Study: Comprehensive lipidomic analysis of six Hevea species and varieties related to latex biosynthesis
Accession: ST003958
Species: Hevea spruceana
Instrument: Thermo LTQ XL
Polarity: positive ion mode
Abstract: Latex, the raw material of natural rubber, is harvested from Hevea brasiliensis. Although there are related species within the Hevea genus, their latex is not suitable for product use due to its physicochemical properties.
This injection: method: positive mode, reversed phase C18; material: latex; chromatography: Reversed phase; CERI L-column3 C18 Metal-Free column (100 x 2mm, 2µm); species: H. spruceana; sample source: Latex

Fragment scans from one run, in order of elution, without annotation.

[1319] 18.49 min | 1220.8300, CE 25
STRONG [above 33% of base peak]: 259.169
MEDIUM [8-33%]: 183.981, 419.321, 661.440, 875.813, 1010.184, 1120.881, 1129.911, 1197.642, 1220.816

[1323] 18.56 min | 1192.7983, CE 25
STRONG [above 33% of base peak]: 259.168
MEDIUM [8-33%]: 374.262, 416.059, 478.480, 489.317, 750.681, 883.478, 960.588, 1106.661, 1129.890

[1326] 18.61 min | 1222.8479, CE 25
STRONG [above 33% of base peak]: 1222.845
WEAK [below 8%]: 135.871, 259.167, 445.715, 563.221, 619.284, 675.342, 729.285, 731.413, 785.368

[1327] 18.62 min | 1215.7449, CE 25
STRONG [above 33% of base peak]: 1215.745
WEAK [below 8%]: 129.048, 135.082, 209.818, 450.240, 601.381, 763.225, 1073.541, 1129.908, 1213.683

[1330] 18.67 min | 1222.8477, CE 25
STRONG [above 33% of base peak]: 1222.846
WEAK [below 8%]: 135.871, 259.168, 563.226, 619.290, 675.347, 729.286, 731.410, 785.351, 841.408

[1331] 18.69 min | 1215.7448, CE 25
STRONG [above 33% of base peak]: 1215.744
WEAK [below 8%]: 121.126, 135.082, 578.370, 960.125, 1045.659, 1084.791, 1129.910, 1135.595, 1213.735

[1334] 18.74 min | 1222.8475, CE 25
STRONG [above 33% of base peak]: 1222.846
WEAK [below 8%]: 135.872, 259.169, 563.225, 675.349, 729.286, 731.410, 785.347, 841.413, 1129.889

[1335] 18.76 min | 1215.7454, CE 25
STRONG [above 33% of base peak]: 1215.744
WEAK [below 8%]: 135.082, 156.075, 257.715, 441.312, 486.063, 652.077, 686.506, 880.806, 1129.921

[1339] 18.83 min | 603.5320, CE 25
STRONG [above 33% of base peak]: 603.533
WEAK [below 8%]: 123.835, 159.120, 186.232, 214.815, 263.724, 317.799, 421.118, 449.017, 531.804

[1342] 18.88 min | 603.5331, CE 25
STRONG [above 33% of base peak]: 603.533
WEAK [below 8%]: 132.930, 135.117, 141.986, 216.035, 262.781, 384.947, 454.441, 494.245, 507.516

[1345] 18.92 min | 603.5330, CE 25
STRONG [above 33% of base peak]: 603.534
WEAK [below 8%]: 109.101, 221.886, 243.882, 324.247, 450.215, 452.767, 584.840

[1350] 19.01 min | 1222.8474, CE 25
STRONG [above 33% of base peak]: 1129.892, 1222.847
MEDIUM [8-33%]: 163.859, 263.326, 299.856, 348.921, 351.039, 538.777, 850.948, 1106.671

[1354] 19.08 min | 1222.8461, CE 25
STRONG [above 33% of base peak]: 394.918, 576.287, 609.022, 664.614, 1106.603, 1129.831, 1222.853
MEDIUM [8-33%]: 258.708, 356.105, 495.748

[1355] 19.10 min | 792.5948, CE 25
STRONG [above 33% of base peak]: 792.593
MEDIUM [8-33%]: 121.028
WEAK [below 8%]: 142.057, 152.174, 181.929, 186.217, 214.062, 323.298, 519.671, 702.088

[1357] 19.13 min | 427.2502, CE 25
STRONG [above 33% of base peak]: 427.251
MEDIUM [8-33%]: 289.059
WEAK [below 8%]: 108.037, 153.007, 275.041, 280.200, 303.992, 325.134, 341.130, 357.118

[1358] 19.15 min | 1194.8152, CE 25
STRONG [above 33% of base peak]: 563.226, 619.289, 675.346, 729.291, 731.413, 785.353, 899.619, 1129.884
MEDIUM [8-33%]: 230.161, 787.493

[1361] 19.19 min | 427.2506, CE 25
STRONG [above 33% of base peak]: 427.251
MEDIUM [8-33%]: 289.060
WEAK [below 8%]: 109.009, 111.956, 224.051, 259.046, 273.065, 325.140, 341.124, 390.074

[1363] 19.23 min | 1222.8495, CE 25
STRONG [above 33% of base peak]: 188.094, 291.008, 453.760, 708.427, 843.013, 849.370, 1106.650, 1129.881, 1146.548, 1222.840

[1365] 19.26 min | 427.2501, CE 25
STRONG [above 33% of base peak]: 427.250
WEAK [below 8%]: 133.886, 156.990, 242.759, 323.843, 323.867

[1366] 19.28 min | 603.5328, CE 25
STRONG [above 33% of base peak]: 603.532
MEDIUM [8-33%]: 252.120, 355.433, 420.226, 553.073
WEAK [below 8%]: 141.068, 297.676, 383.283, 457.718, 499.134

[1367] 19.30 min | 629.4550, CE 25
STRONG [above 33% of base peak]: 611.445, 629.456
MEDIUM [8-33%]: 135.105, 227.094, 294.183, 434.023, 516.905, 526.039

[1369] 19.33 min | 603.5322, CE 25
STRONG [above 33% of base peak]: 603.533
MEDIUM [8-33%]: 196.113, 261.263

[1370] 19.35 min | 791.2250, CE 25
STRONG [above 33% of base peak]: 121.028, 791.226
MEDIUM [8-33%]: 136.059, 213.053, 285.000, 373.415, 401.124, 434.513, 650.304, 724.637

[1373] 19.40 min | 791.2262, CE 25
STRONG [above 33% of base peak]: 121.028, 791.226
MEDIUM [8-33%]: 194.209, 213.055, 272.158, 390.209, 529.135, 697.177, 789.207, 789.626

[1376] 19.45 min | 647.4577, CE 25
STRONG [above 33% of base peak]: 535.334, 591.395, 647.457
MEDIUM [8-33%]: 536.342
WEAK [below 8%]: 130.144, 169.056, 288.007, 320.085, 456.342, 605.001

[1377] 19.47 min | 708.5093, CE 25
STRONG [above 33% of base peak]: 607.388, 663.452
MEDIUM [8-33%]: 340.061, 346.148, 512.278, 517.544, 551.331, 608.390, 664.458, 708.515

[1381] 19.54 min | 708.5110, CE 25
STRONG [above 33% of base peak]: 551.326, 607.387, 663.451
MEDIUM [8-33%]: 160.023, 184.062, 509.147, 557.930, 608.396, 664.457, 708.509

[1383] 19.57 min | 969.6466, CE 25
STRONG [above 33% of base peak]: 969.644
WEAK [below 8%]: 107.849, 182.885, 204.103, 262.087, 267.703, 501.009, 658.107, 685.373, 751.699

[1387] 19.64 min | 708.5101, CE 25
STRONG [above 33% of base peak]: 495.265, 551.328, 607.390, 663.452
MEDIUM [8-33%]: 708.510
WEAK [below 8%]: 439.202

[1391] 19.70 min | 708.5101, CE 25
STRONG [above 33% of base peak]: 495.265, 551.328, 607.390, 663.453
MEDIUM [8-33%]: 708.510
WEAK [below 8%]: 439.202, 555.321, 611.385, 623.385
